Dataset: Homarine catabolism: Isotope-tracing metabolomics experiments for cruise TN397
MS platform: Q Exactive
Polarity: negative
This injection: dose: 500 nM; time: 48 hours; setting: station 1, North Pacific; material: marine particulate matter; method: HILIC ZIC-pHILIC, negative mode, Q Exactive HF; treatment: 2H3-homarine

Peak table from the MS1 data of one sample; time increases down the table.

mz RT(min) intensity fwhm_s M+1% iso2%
76.9868 2.82 5.0e5 6 - -
122.0349 2.82 3.0e5 13 - -
117.0194 2.82 1.3e5 11 - -
336.3276 2.82 7.3e4 60 - -
203.0933 2.82 6.9e4 26 - -
196.0624 2.82 5.2e4 7 - -
61.2215 2.82 5.0e4 17 - -
159.0303 2.82 4.6e4 13 - -
74.9926 2.82 4.3e4 10 - -
80.0106 2.82 4.0e4 17 - -
176.0571 2.86 5.4e4 14 - -
91.0389 2.87 6.3e4 15 - -
68.0242 2.87 5.4e4 8 - -
187.0982 2.87 3.9e4 7 - -
61.0012 2.89 3.2e5 11 - -
61.0040 2.89 8.7e4 20 - -
132.0193 2.89 5.9e4 14 - -
61.0359 2.90 1.0e5 22 - -
79.9562 2.90 4.3e4 14 - -
248.9011 2.90 4.0e4 9 - -
116.0342 2.92 4.7e4 8 - -
133.9907 2.92 4.3e4 14 - -
114.9352 2.93 2.3e5 8 - -
102.0549 2.93 2.2e5 142 - -
179.0568 2.93 7.9e4 15 - -
187.0732 2.93 7.7e4 28 - -
129.0296 2.93 6.6e4 40 - -
110.0712 2.93 5.2e4 15 - -
292.1924 2.93 4.4e4 7 - -
95.9749 2.95 7.6e4 54 - -
473.2828 2.97 6.4e4 23 - -
115.0058 3.01 4.6e4 10 - -
87.0440 3.07 4.2e5 58 - -
114.9352 3.09 2.2e5 22 - -
113.0233 3.09 5.7e4 7 - -
154.0612 3.09 5.2e4 13 - -
141.0659 3.09 3.8e4 15 - -
122.0349 3.10 4.1e5 20 - -
117.0194 3.10 1.0e5 9 - -
174.0666 3.10 1.0e5 25 - -
228.0886 3.10 6.0e4 51 - -
61.0098 3.10 5.5e4 13 - -
82.0480 3.10 4.7e4 7 - -
151.0505 3.10 4.5e4 13 - -
211.0734 3.10 4.2e4 4 - -
146.0714 3.12 2.1e5 19 - -
149.0460 3.12 2.0e5 17 - -
133.0397 3.12 1.3e5 10 - -
187.0618 3.12 1.3e5 23 - -
142.0401 3.12 1.1e5 9 - -
146.0463 3.12 8.0e4 19 - -
119.0353 3.12 7.6e4 17 - -
125.0710 3.12 6.5e4 8 - -
230.1047 3.12 5.3e4 13 - -
134.0543 3.12 5.1e4 11 - -
85.0031 3.12 4.0e4 9 - -
218.1045 3.12 3.9e4 9 - -
125.0346 3.13 4.1e5 15 - -
213.0890 3.13 9.9e4 17 - -
176.0823 3.13 8.0e4 30 - -
147.0303 3.13 7.4e4 17 - -
155.0354 3.13 7.1e4 8 - -
105.9824 3.13 6.5e4 13 - -
96.0444 3.13 6.3e4 36 - -
201.0888 3.13 6.2e4 28 - -
200.0574 3.13 5.4e4 5 - -
191.0565 3.13 5.3e4 22 - -
227.1045 3.13 5.0e4 16 - -
151.0697 3.13 4.3e4 8 - -
99.0552 3.13 4.3e4 9 - -
248.7659 3.15 8.8e4 7 - -
196.0624 3.16 7.5e4 6 - -
249.1827 3.16 5.1e4 10 - -
94.0035 3.18 8.2e4 6 - -
249.1775 3.18 7.0e4 6 - -
146.0544 3.18 6.1e4 21 - -
199.1699 3.18 5.6e4 21 - -
110.0712 3.18 5.5e4 8 - -
243.0999 3.18 5.5e4 8 - -
238.1277 3.18 4.6e4 22 - -
97.0032 3.18 4.2e4 10 - -
115.0754 3.20 2.3e5 22 - -
170.9961 3.20 8.3e4 7 - -
68.0242 3.20 8.0e4 15 - -
80.0242 3.20 6.7e4 28 - -
61.9695 3.20 5.5e4 11 - -
78.9177 3.21 7.2e4 33 - -
289.0931 3.23 7.7e4 25 - -
125.0234 3.24 4.7e4 12 - -
61.0360 3.26 1.1e5 11 - -
117.0910 3.27 5.8e4 37 - -
136.9474 3.30 4.8e4 11 - -
110.9746 3.32 3.0e5 14 - -
61.0031 3.32 1.1e5 7 - -
112.0142 3.32 4.2e4 6 - -
160.9717 3.36 8.5e4 14 - -
171.1383 3.36 7.2e4 34 - -
61.0365 3.38 1.0e5 16 - -
293.1763 3.38 8.4e4 23 - -
61.0028 3.39 1.7e5 7 - -
357.0618 3.39 5.7e4 20 - -
103.0290 3.39 4.9e4 7 - -
239.1128 3.41 4.7e4 19 - -
115.0057 3.42 5.0e4 10 - -
76.9868 3.44 5.3e5 5 - -
82.9530 3.44 4.7e5 11 - -
178.0264 3.44 1.3e5 16 - -
151.0504 3.44 6.4e4 8 - -
126.0663 3.44 4.8e4 5 - -
249.0458 3.44 4.6e4 14 - -
79.9562 3.44 4.4e4 6 - -
84.9500 3.45 1.8e5 11 - -
98.0348 3.45 1.4e5 19 - -
140.0456 3.45 1.1e5 11 - -
99.0076 3.45 6.0e4 13 - -
116.0342 3.45 4.8e4 6 - -
198.0781 3.47 2.1e5 10 - -
184.0622 3.47 1.5e5 22 - -
94.0034 3.47 1.4e5 5 - -
152.0457 3.47 1.3e5 9 - -
117.0195 3.47 1.3e5 7 - -
122.0237 3.47 1.0e5 16 - -
115.0291 3.47 1.0e5 8 - -
146.0463 3.47 9.4e4 21 - -
146.0544 3.47 8.9e4 7 - -
179.0568 3.47 8.3e4 6 - -
188.0572 3.47 7.9e4 13 - -
119.0353 3.47 7.9e4 7 - -
143.0353 3.47 7.8e4 12 - -
178.0615 3.47 7.4e4 6 - -
83.0433 3.47 6.8e4 17 - -
169.0511 3.47 6.1e4 14 - -
211.0734 3.47 5.9e4 7 - -
230.1046 3.47 5.6e4 19 - -
110.0712 3.47 5.0e4 6 - -
154.0614 3.47 5.0e4 11 - -
178.0728 3.47 4.4e4 7 - -
61.0272 3.48 1.0e5 24 - -
155.0354 3.48 8.6e4 11 - -
96.0444 3.48 6.2e4 10 - -
187.0731 3.48 5.7e4 6 - -
213.0890 3.50 1.4e5 6 - -
203.0932 3.50 9.6e4 39 - -
112.0505 3.50 8.6e4 18 - -
147.0302 3.50 7.4e4 30 - -
228.0888 3.50 7.3e4 10 - -
176.0822 3.50 6.7e4 20 - -
227.2016 3.50 6.3e4 18 - -
132.0386 3.50 6.3e4 6 - -
132.0194 3.50 6.2e4 15 - -
159.0300 3.50 5.8e4 9 - -
126.0299 3.50 5.5e4 14 - -
191.0567 3.50 4.3e4 6 - -
155.0011 3.51 8.4e4 16 - -
139.9371 3.51 6.8e4 36 - -
137.0710 3.51 6.5e4 31 - -
205.0720 3.51 5.0e4 17 - -
151.0616 3.53 1.0e5 30 - -
164.0457 3.53 8.5e4 11 - -
69.0082 3.54 3.3e5 14 - -
205.1594 3.54 1.7e5 226 - -
104.0243 3.54 1.7e5 9 - -
84.0443 3.54 1.1e5 35 - -
137.0459 3.54 9.8e4 19 - -
115.0502 3.54 8.6e4 26 - -
112.0141 3.54 6.5e4 23 - -
249.9701 3.56 2.4e5 314 - -
68.0242 3.56 8.4e4 31 - -
93.0194 3.56 7.9e4 18 - -
204.0885 3.56 6.9e4 42 - -
103.0389 3.57 4.4e5 21 - -
210.0591 3.57 2.1e5 25 - -
215.0739 3.57 1.3e5 60 - -
61.0174 3.59 4.3e5 13 - -
124.0150 3.59 5.5e4 50 - -
123.0302 3.61 5.7e4 11 - -
214.0803 3.62 1.0e5 18 - -
82.9598 3.62 7.7e4 125 - -
61.0050 3.62 6.1e4 5 - -
249.1775 3.62 5.1e4 13 - -
126.0298 3.62 5.0e4 5 - -
211.9120 3.62 4.9e4 10 - -
206.0462 3.62 4.8e4 10 - -
100.0029 3.64 8.5e4 51 - -
226.9411 3.64 4.6e4 20 - -
147.0555 3.64 3.9e4 5 - -
76.9868 3.65 5.1e5 5 - -
87.0076 3.65 2.7e5 36 - -
196.0623 3.68 8.5e4 24 - -
146.0543 3.68 8.0e4 9 - -
174.0666 3.68 7.6e4 27 - -
213.0885 3.68 6.9e4 11 - -
201.0889 3.68 6.1e4 7 - -
96.0192 3.68 6.0e4 14 - -
187.0731 3.68 5.6e4 7 - -
169.0513 3.68 4.8e4 7 - -
116.0343 3.68 4.4e4 6 - -
248.9011 3.68 4.0e4 5 - -
75.0075 3.70 5.2e5 19 - -
61.0040 3.70 7.5e4 11 - -
